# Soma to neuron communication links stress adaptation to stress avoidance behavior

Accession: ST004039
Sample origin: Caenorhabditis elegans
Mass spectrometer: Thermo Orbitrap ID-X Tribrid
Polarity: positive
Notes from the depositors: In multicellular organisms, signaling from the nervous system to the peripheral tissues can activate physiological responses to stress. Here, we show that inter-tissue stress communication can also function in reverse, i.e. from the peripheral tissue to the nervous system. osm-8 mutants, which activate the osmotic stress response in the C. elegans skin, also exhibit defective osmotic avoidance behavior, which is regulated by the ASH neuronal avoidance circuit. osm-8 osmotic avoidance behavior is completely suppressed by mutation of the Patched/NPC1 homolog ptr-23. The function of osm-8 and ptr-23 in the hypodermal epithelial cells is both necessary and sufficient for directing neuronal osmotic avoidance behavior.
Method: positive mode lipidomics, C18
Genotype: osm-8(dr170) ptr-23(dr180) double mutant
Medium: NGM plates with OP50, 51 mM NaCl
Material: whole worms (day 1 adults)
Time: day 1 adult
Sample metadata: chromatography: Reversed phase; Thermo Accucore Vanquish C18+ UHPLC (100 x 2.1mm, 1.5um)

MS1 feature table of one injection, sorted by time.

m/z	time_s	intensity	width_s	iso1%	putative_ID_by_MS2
752.5221	415	3.2e6	18	50	C42H74NO8P [M+H]+
784.4911	421	2.3e6	8	54	C45H71NO8P+
802.5378	422	9.7e7	9	51
824.5196	422	4.7e6	11	47	C46H76NNaO8P+
860.5907	422	2.2e6	9	64
764.5220	424	1.1e7	9	51	C43H75NO8P+
440.4096	425	1.2e7	8	32	C27H54NO3+
790.5376	433	1.4e7	11	47	C45H77NO8P+
828.5535	437	9.3e7	11	52	C48H78NO8P [M+H]+
850.5350	437	4.5e6	12	56	C48H78NO8P [M+Na]+
886.6064	437	2.6e6	11	60
397.4038	440	6.6e6	6	29	C26H53O2+
379.3934	440	2.1e6	8	25	C26H51O+
900.5592	445	2.4e6	8	55	PI 38:6, C47H79O13P [M+NH4]+
752.5219	446	2.4e7	9	45	C42H74NO8P [M+H]+
760.4908	451	2.0e6	8	48	C43H71NO8P+
740.5223	453	6.2e6	21	44	C41H75NO8P+
800.5197	453	1.9e6	14	47	C44H76NO8P [M+Na]+
778.5375	457	3.3e7	14	49	C44H76NO8P [M+H]+
816.5535	457	5.8e6	11	50	C47H79NO8P+
828.5532	460	1.1e8	9	51	C48H78NO8P [M+H]+
850.5349	460	4.5e6	11	53	C48H78NO8P [M+Na]+
886.6062	460	2.5e6	11	52
786.5067	468	2.2e6	8	48	C45H73NO8P+
792.5538	474	4.2e6	8	47	C45H79NO8P+
728.5224	475	5.1e6	8	40	C40H75NO8P+
862.6065	477	2.9e6	14	53
826.5353	478	5.2e6	15	53	C46H78NO8P [M+Na]+
804.5534	480	1.4e8	14	52	C46H79NO8P+
830.5690	483	1.0e7	11	53
716.5224	485	6.0e6	14	45	C39H74NO8P [M+H]+
766.5378	486	8.2e7	9	47
788.5201	486	3.4e6	9	46
754.5378	489	1.3e7	12	48
413.3988	495	4.7e6	8	31	C26H53O3+
852.5507	507	4.0e6	14	58
888.6221	507	2.5e6	12	53
830.5691	509	9.5e7	12	53
704.5224	509	4.7e6	11	42	PC 30:1, C38H74NO8P [M+H]+
780.5533	512	2.7e7	37	47	C44H78NO8P [M+H]+
762.5067	513	3.5e6	8	54	PE 38:7, C43H72NO8P [M+H]+
742.5379	515	1.9e7	14	44	C41H76NO8P [M+H]+
568.4571	515	5.4e6	8	38	C33H62NO6+
724.4913	518	1.9e6	8	47	PE 35:5, C40H70NO8P [M+H]+
754.5379	519	7.3e6	9	48
806.5687	527	4.1e7	11	51	C46H81NO8P+
792.5534	532	1.4e8	11	50	C45H79NO8P+
814.5352	532	3.9e6	14	51	C45H78NO8P [M+Na]+
850.6064	533	1.9e6	15	60
830.5690	535	1.4e7	9	54
689.5590	535	3.9e6	8	44
818.5692	536	5.3e6	14	50	C47H80NO8P [M+H]+
692.5225	536	2.7e6	8	40	C37H74NO8P [M+H]+
730.5381	538	1.7e7	9	43	C40H77NO8P+
768.5535	547	2.6e7	12	49
756.5536	551	3.1e7	9	45	C42H78NO8P [M+H]+
778.5364	551	2.1e6	9	48
718.5381	553	8.3e6	11	46
902.5750	554	4.4e6	9	56	PI 38:5, C47H81O13P [M+NH4]+
832.5845	561	2.3e7	9	56	C48H82NO8P [M+H]+
730.5379	561	1.3e7	8	42	C40H77NO8P+
468.4410	561	4.6e6	8	30
794.5694	562	5.2e6	20	52	C45H80NO8P [M+H]+
425.4353	564	3.3e6	8	31	C28H57O2+
768.5534	565	4.5e7	11	47
780.5533	565	3.8e7	9	49	C44H78NO8P [M+H]+
750.5069	567	2.1e6	8	57	PE 37:6, C42H72NO8P [M+H]+
806.5497	570	4.8e6	8	-
806.5309	570	2.0e6	11	47
806.5688	571	2.3e8	11	51	C46H81NO8P+
756.5535	573	1.1e7	11	51	C42H78NO8P [M+H]+
828.5509	573	4.8e6	15	52	C46H80NO8P [M+Na]+
864.6219	574	2.4e6	23	55
782.5694	579	5.7e7	17	47
703.5750	579	2.0e6	8	44
804.5512	579	2.0e6	20	51	C44H80NO8P [M+Na]+
744.5539	582	4.5e7	9	46	C41H78NO8P [M+H]+
706.5383	582	4.8e6	9	41	C38H76NO8P [M+H]+
759.5874	582	2.9e6	9	38
794.5692	583	4.2e7	11	50	C45H80NO8P [M+H]+
820.5852	588	1.9e6	11	51	C47H82NO8P [M+H]+
718.5382	589	9.8e6	9	44
832.5851	593	2.8e7	14	53	C48H82NO8P [M+H]+
792.5541	594	2.0e6	9	48	C45H79NO8P+
756.5536	603	8.6e6	12	47	PC 34:3, C42H78NO8P [M+H]+
744.5540	605	4.7e7	11	46	C41H78NO8P [M+H]+
738.5070	605	1.4e7	8	46	PE 36:5, C41H72NO8P [M+H]+
782.5694	608	5.5e7	11	49
840.6224	608	1.7e6	11	57
764.5224	609	2.1e7	9	46	PE 38:6, C43H74NO8P [M+H]+
794.5695	614	6.2e7	11	49	C45H80NO8P [M+H]+
816.5514	614	2.1e6	11	52	C45H80NNaO8P+
770.5694	617	2.7e7	12	47	C43H80NO8P [M+H]+
733.5574	618	2.0e6	9	-
702.5071	621	2.7e6	9	41	PE 33:2, C38H72NO8P [M+H]+
808.5849	624	8.4e7	11	51
866.6381	624	2.7e6	12	57
830.5668	626	4.0e6	11	52
676.4913	629	2.5e6	9	41	PE 31:1, C36H70NO8P [M+H]+
770.5691	635	1.3e8	11	48	C43H80NO8P [M+H]+
